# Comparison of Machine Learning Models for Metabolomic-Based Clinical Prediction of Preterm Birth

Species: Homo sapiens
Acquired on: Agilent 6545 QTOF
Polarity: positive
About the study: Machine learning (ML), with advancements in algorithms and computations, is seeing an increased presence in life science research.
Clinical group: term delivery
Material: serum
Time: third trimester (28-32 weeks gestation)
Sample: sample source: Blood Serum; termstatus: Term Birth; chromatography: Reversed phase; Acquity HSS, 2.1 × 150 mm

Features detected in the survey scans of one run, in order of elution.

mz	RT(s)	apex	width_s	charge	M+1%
557.339	473	1.5e3	10	1	22
431.260	473	1.4e3	7	1	23
411.198	473	1.0e3	3	-	-
601.365	473	1.0e3	9	-	-
579.854	473	7.0e2	11	-	-
138.057	473	4.9e2	3	-	-
667.418	473	5.2e2	13	-	-
536.344	473	6.1e2	11	-	-
337.162	473	4.9e2	5	-	-
486.363	474	5.5e2	9	-	-
448.294	474	8.7e2	11	-	-
413.136	474	6.8e2	10	-	-
601.867	474	6.0e2	10	2	44
579.364	474	1.9e3	11	1	22
557.841	474	7.9e2	9	-	-
442.336	474	5.6e2	14	-	-
503.318	475	1.9e3	7	1	25
535.339	475	2.7e3	11	-	-
513.313	475	1.9e3	11	1	19
295.151	475	1.7e3	4	-	-
535.827	475	1.1e3	10	-	-
295.188	475	6.1e2	6	-	-
554.862	476	5.4e2	7	-	-
510.835	476	5.6e2	13	-	-
583.253	476	5.0e2	4	-	-
466.809	476	4.9e2	11	-	-
239.162	476	2.0e3	4	1	16
513.815	476	1.0e3	9	-	-
491.802	476	9.6e2	12	-	-
633.254	476	7.2e2	4	1	36
315.213	477	1.3e3	5	-	-
150.016	477	1.2e3	4	-	-
459.068	477	6.9e2	5	-	-
502.323	477	4.8e2	9	-	-
138.006	477	6.0e2	5	-	-
532.848	477	5.2e2	10	-	-
157.501	477	4.6e2	3	-	-
258.534	477	3.0e3	3	2	30
219.048	477	2.2e3	4	1	17
238.021	477	2.1e3	3	2	45
179.014	477	1.7e3	3	2	23
347.040	477	1.1e3	3	2	54
266.520	477	8.3e2	2	-	-
236.074	477	7.8e2	4	-	-
175.025	477	7.1e2	4	-	-
180.963	477	5.5e2	4	-	-
469.287	478	1.9e3	12	1	20
158.519	478	1.4e3	4	-	-
171.027	478	8.3e2	4	-	-
162.039	478	7.1e2	4	-	-
198.973	478	5.5e2	5	-	-
359.239	478	1.5e3	11	-	-
302.999	478	1.5e3	4	-	-
321.166	478	1.0e3	4	-	-
339.177	478	8.4e2	5	-	-
180.012	478	6.4e2	3	-	-
488.822	478	6.6e2	9	-	-
191.146	478	4.8e2	2	-	-
385.221	479	1.4e3	3	-	-
444.796	479	5.1e2	11	-	-
367.211	479	1.1e3	5	-	-
379.208	479	5.0e2	4	-	-
469.789	480	9.3e2	11	-	-
212.088	480	6.1e2	3	-	-
447.776	480	9.2e2	11	-	-
425.762	480	6.7e2	11	-	-
458.295	480	5.1e2	10	-	-
172.169	480	2.3e3	4	-	-
277.141	481	1.3e3	7	-	-
251.162	481	4.9e2	8	-	-
273.146	481	5.4e2	7	-	-
425.261	481	1.6e3	11	-	-
403.749	481	5.4e2	11	-	-
739.479	481	5.2e2	11	-	-
520.303	482	4.7e2	10	-	-
385.138	482	1.1e3	4	-	-
177.007	482	5.1e2	27	-	-
498.289	482	4.6e2	13	-	-
249.146	483	3.0e3	10	1	14
96.960	483	6.7e2	90	-	-
247.130	483	2.1e3	4	-	-
225.148	483	9.6e2	5	-	-
381.234	483	6.3e2	11	2	49
223.130	484	1.4e3	4	-	-
261.109	485	6.9e2	4	-	-
461.271	485	6.5e2	8	-	-
275.184	485	5.2e2	4	-	-
358.294	485	4.7e2	4	-	-
695.453	486	5.9e2	12	-	-
505.296	486	5.3e2	6	-	-
431.275	486	1.1e3	4	1	26
209.154	486	5.2e2	6	-	-
476.277	486	4.6e2	12	-	-
373.273	486	1.8e3	4	1	25
355.262	486	1.6e3	3	1	20
325.161	486	5.2e2	17	-	-
417.245	487	7.8e2	7	-	-
224.126	487	5.2e2	4	-	-
225.128	487	4.7e2	12	-	-
105.935	487	4.7e2	117	-	-
425.214	488	1.3e3	6	1	23
265.104	488	9.5e2	4	-	-
305.172	489	8.2e2	6	-	-
84.959	489	2.0e3	132	-	-
370.228	489	8.3e2	4	-	-
125.986	491	2.1e3	133	-	-
337.162	491	5.6e2	4	-	-
311.182	491	4.7e2	14	-	-
299.182	491	1.2e3	4	-	-
257.071	491	9.5e2	4	-	-
373.218	491	7.5e2	5	-	-
244.638	492	1.1e3	4	-	-
265.150	492	9.6e2	3	-	-
285.065	492	5.9e2	4	-	-
494.284	492	5.0e2	4	-	-
450.320	492	2.8e3	3	1	22
414.299	492	2.7e3	3	1	27
432.310	492	2.0e3	3	1	26
305.208	492	9.8e2	6	-	-
558.419	492	6.7e2	7	-	-
347.266	492	5.8e2	3	-	-
240.067	492	5.7e2	2	-	-
630.888	492	5.2e2	8	-	-
652.400	492	5.8e2	9	-	-
488.267	492	5.6e2	3	-	-
102.970	492	4.6e2	50	-	-
606.382	493	1.5e3	6	-	-
223.167	493	7.1e2	12	-	-
302.305	493	2.1e3	4	1	19
299.146	493	1.4e3	4	-	-
630.386	493	7.9e2	10	-	-
607.396	493	7.1e2	8	-	-
608.374	494	1.1e3	10	-	-
183.175	494	5.9e2	9	-	-
219.135	494	2.0e3	4	-	-
275.123	494	1.2e3	4	-	-
253.140	495	1.9e3	3	-	-
586.360	495	1.2e3	11	-	-
330.246	495	1.2e3	3	-	-
155.570	495	1.1e3	3	-	-
213.148	495	8.1e2	3	-	-
231.159	495	4.9e2	4	-	-
405.188	495	1.7e3	4	1	21
425.135	495	1.0e3	4	-	-
404.206	495	9.8e2	4	-	-
564.849	495	8.1e2	11	-	-
608.875	495	6.5e2	10	2	45
176.142	495	6.7e2	3	-	-
241.179	495	5.7e2	4	-	-
387.179	496	1.2e3	4	1	28
316.188	496	4.8e2	4	-	-
586.861	496	8.2e2	11	2	45
239.126	496	6.5e2	3	-	-
169.586	496	4.8e2	3	-	-
343.208	496	7.6e2	14	-	-
307.151	496	4.6e2	19	-	-
564.348	497	1.4e3	10	1	26
291.206	497	1.0e3	3	-	-
393.216	497	4.7e2	3	-	-
128.951	497	1.4e3	119	-	-
269.208	497	7.9e2	4	-	-
351.216	497	2.4e3	3	-	-
542.334	497	1.5e3	11	2	59
539.856	497	5.1e2	11	2	50
285.206	498	2.4e3	3	-	-
303.216	498	2.0e3	3	-	-
130.966	498	1.2e3	87	-	-
191.599	498	8.9e2	3	-	-
259.130	498	8.1e2	3	-	-
374.227	498	7.6e2	12	-	-
347.180	498	8.3e2	3	-	-
101.949	498	7.1e2	56	-	-
295.151	498	5.0e2	17	-	-
396.240	498	7.7e2	11	-	-
309.203	499	5.5e2	5	-	-
335.182	499	8.2e2	4	-	-
418.253	499	5.9e2	18	-	-
253.178	500	1.4e3	7	-	-
280.190	500	6.7e2	7	-	-
126.075	500	5.4e2	3	-	-
725.462	500	4.8e2	15	-	-
520.321	500	1.9e3	11	2	49
498.308	500	1.5e3	12	2	58
223.130	500	6.9e2	4	-	-
313.234	500	5.3e2	4	-	-
521.323	500	5.2e2	10	-	-
681.437	501	1.1e3	13	-	-
412.320	501	5.6e2	4	-	-
254.120	502	2.4e3	3	1	18
476.295	502	1.5e3	12	-	-
235.130	502	6.3e2	4	-	-
637.411	502	1.7e3	12	-	-
191.106	502	4.9e2	3	-	-
279.192	502	1.9e3	9	-	-
495.830	502	4.5e2	13	-	-
224.604	503	1.4e3	4	2	33
311.146	503	1.3e3	7	-	-
255.156	503	1.1e3	4	-	-
199.093	503	1.2e3	4	2	26
221.117	503	1.1e3	3	-	-
453.178	503	8.0e2	4	-	-
175.112	503	7.8e2	3	-	-
476.185	503	7.2e2	3	-	-
594.389	503	6.4e2	12	-	-
232.590	503	6.3e2	3	-	-
638.415	503	5.2e2	14	-	-
210.062	503	4.7e2	2	-	-
407.182	503	3.4e3	3	1	19
262.144	503	2.6e3	3	-	-
208.099	503	1.1e3	4	-	-
333.166	503	9.4e2	3	-	-
187.586	503	7.4e2	4	-	-
208.065	503	5.1e2	3	-	-
333.137	503	4.8e2	4	-	-
57.069	503	4.7e2	4	-	-
472.302	504	2.3e3	3	1	27
178.581	504	1.9e3	4	2	37
275.161	504	1.9e3	12	-	-
374.163	504	9.5e2	4	-	-
432.309	504	7.3e2	3	-	-
161.096	504	7.2e2	3	-	-
291.156	504	6.0e2	7	-	-
379.142	504	5.5e2	4	-	-
342.176	504	5.4e2	3	-	-
317.172	504	5.0e2	4	-	-
390.135	504	4.9e2	3	-	-
339.154	504	2.5e3	4	1	16
450.320	504	2.5e3	3	1	27
269.147	504	8.7e2	4	-	-
367.172	504	7.1e2	4	-	-
476.796	504	7.0e2	12	-	-
588.430	504	5.1e2	10	-	-
531.219	504	1.9e3	3	1	27
463.231	504	7.2e2	3	-	-
315.135	504	5.9e2	3	-	-
593.386	505	2.8e3	12	-	-
467.166	505	2.4e3	3	1	24
269.172	505	2.0e3	4	-	-
233.153	505	1.4e3	4	-	-
172.052	505	1.1e3	3	-	-
544.404	505	5.9e2	11	-	-
347.182	505	1.3e3	4	-	-
307.048	505	1.2e3	4	-	-
309.166	505	6.5e2	14	-	-
242.070	505	5.6e2	2	-	-
295.188	505	5.5e2	7	-	-
209.117	506	6.4e2	4	-	-
454.783	506	5.7e2	11	-	-
251.127	506	1.1e3	4	-	-
379.208	506	6.5e2	3	-	-
454.282	507	1.2e3	11	-	-
437.192	507	1.2e3	4	-	-
550.363	507	9.1e2	10	-	-
255.099	507	8.2e2	4	-	-
445.198	507	4.5e2	11	-	-
439.229	508	1.1e3	5	-	-
432.268	508	8.4e2	12	2	45
500.378	508	6.7e2	12	-	-
343.208	508	5.8e2	4	-	-
333.203	509	2.7e3	3	1	17
89.008	509	6.7e2	70	-	-
462.278	509	4.6e2	10	-	-
219.174	510	8.4e2	4	-	-
363.177	511	2.0e3	4	1	21
489.302	511	1.3e3	7	1	25
339.177	511	2.0e3	5	1	18
561.359	512	1.6e3	7	-	-
277.141	512	9.5e2	4	-	-
410.255	512	5.9e2	11	-	-
231.136	512	2.1e3	4	1	16
335.218	512	1.9e3	4	1	19
461.944	512	4.8e2	10	-	-
183.174	513	5.3e2	4	-	-
121.088	513	5.3e2	4	-	-
286.086	513	4.5e2	8	-	-
122.097	513	7.0e2	6	-	-
456.352	513	6.5e2	10	-	-
305.172	513	5.4e2	12	-	-
269.208	513	1.4e3	4	1	21
474.148	513	6.7e2	7	-	-
637.896	513	4.9e2	11	-	-
489.110	514	1.0e3	7	-	-
451.164	514	2.8e3	7	-	-
305.208	514	2.8e3	9	-	-
659.407	514	7.0e2	10	-	-
473.146	514	3.3e3	8	-	-
412.325	514	4.7e2	9	-	-
615.380	515	8.9e2	9	-	-
415.151	515	4.8e2	12	-	-
186.185	515	1.1e3	4	-	-
495.127	515	9.5e2	8	-	-
452.167	515	4.9e2	8	-	-
563.339	515	4.6e2	10	-	-
265.572	515	1.0e3	8	-	-
185.189	515	5.9e2	2	-	-
491.299	516	7.7e2	14	-	-
321.166	516	5.9e2	5	-	-
419.240	516	5.1e2	4	-	-
286.143	517	8.7e2	4	-	-
593.869	517	6.4e2	10	-	-
615.882	517	5.8e2	12	-	-
353.193	517	5.0e2	4	-	-
195.583	517	5.4e2	3	-	-
308.125	517	1.4e3	3	1	27
347.182	517	5.4e2	4	-	-
571.355	518	1.0e3	12	-	-
469.287	518	8.9e2	11	2	50
306.207	518	1.0e3	4	-	-
350.986	519	2.0e3	4	-	-
348.989	519	2.0e3	5	-	-
307.223	519	5.6e2	13	-	-
261.145	519	8.5e2	4	-	-
329.005	519	6.8e2	6	-	-
327.007	519	6.7e2	6	-	-
405.260	519	5.1e2	5	-	-
447.776	519	5.1e2	12	-	-
352.983	520	4.7e2	6	-	-
373.255	520	1.6e3	6	-	-
239.125	520	8.8e2	4	-	-
289.177	520	8.3e2	5	-	-
98.984	520	6.9e2	6	-	-
519.313	520	5.3e2	12	-	-
447.273	521	1.3e3	13	-	-
221.151	521	3.4e3	10	-	-
255.195	521	7.2e2	5	-	-
237.184	521	4.7e2	5	-	-
327.156	521	7.7e2	4	-	-
164.078	521	7.6e2	4	-	-
184.591	522	1.3e3	3	-	-
425.261	522	1.3e3	14	-	-
345.203	522	8.7e2	4	-	-
333.202	522	6.5e2	7	-	-
258.279	522	5.6e2	7	-	-
271.190	522	1.4e3	3	-	-
549.843	522	6.5e2	13	-	-
257.175	522	1.3e3	4	-	-
571.856	522	6.8e2	10	-	-
783.505	522	5.1e2	11	-	-
200.106	523	1.3e3	4	2	29
422.783	523	4.9e2	13	-	-
425.762	523	5.5e2	14	-	-
277.140	523	4.6e2	6	-	-
664.422	524	1.1e3	7	-	-
304.299	524	5.2e2	6	-	-
195.583	524	2.2e3	4	2	22
324.216	524	8.5e2	4	-	-
179.106	524	7.1e2	4	-	-
475.286	524	6.0e2	9	-	-
355.148	524	5.4e2	3	-	-
235.166	525	1.4e3	8	-	-
400.770	525	4.8e2	13	-	-
527.329	525	1.1e3	12	2	60
403.749	526	6.9e2	13	-	-
381.234	526	1.6e3	12	-	-
379.171	526	5.4e2	5	-	-
665.436	526	5.0e2	8	-	-
403.248	527	1.7e3	13	-	-
505.817	527	4.9e2	12	-	-
381.736	527	5.3e2	14	-	-
237.146	528	1.6e3	4	-	-
329.229	528	1.6e3	5	-	-
739.479	528	9.9e2	12	1	41
386.252	528	9.1e2	4	-	-
407.182	528	8.0e2	4	-	-
359.221	528	6.2e2	13	-	-
183.175	528	5.1e2	3	-	-
505.317	528	9.9e2	10	-	-
426.299	528	4.6e2	6	-	-
319.187	529	1.1e3	12	-	-
351.215	529	8.4e2	4	-	-
295.152	529	7.1e2	5	-	-
313.164	529	5.7e2	5	-	-
331.140	529	6.8e2	2	-	-
347.218	529	5.3e2	4	-	-
468.307	529	5.0e2	3	-	-
695.454	530	2.2e3	12	-	-
163.586	530	1.7e3	3	-	-
357.203	530	1.1e3	4	-	-
453.245	530	1.4e3	4	1	25
431.261	531	8.0e2	5	-	-
172.170	531	2.9e3	4	1	11
432.251	531	1.6e3	4	1	28
471.145	531	1.3e3	4	-	-
406.166	531	1.1e3	3	2	46
241.573	531	1.0e3	3	-	-
331.134	531	8.5e2	2	-	-
823.377	531	6.9e2	2	-	-
336.164	531	6.6e2	3	-	-
790.403	531	4.9e2	2	-	-
486.296	531	4.8e2	6	-	-
486.109	531	4.6e2	4	-	-
425.148	531	2.0e3	4	1	20
339.214	531	1.8e3	4	1	21
181.076	531	9.5e2	4	-	-
241.070	531	6.5e2	4	-	-
688.428	531	4.6e2	8	-	-
263.086	531	4.5e2	3	-	-
404.219	532	3.1e3	3	-	-
160.562	532	1.1e3	4	-	-
242.574	532	9.7e2	4	-	-
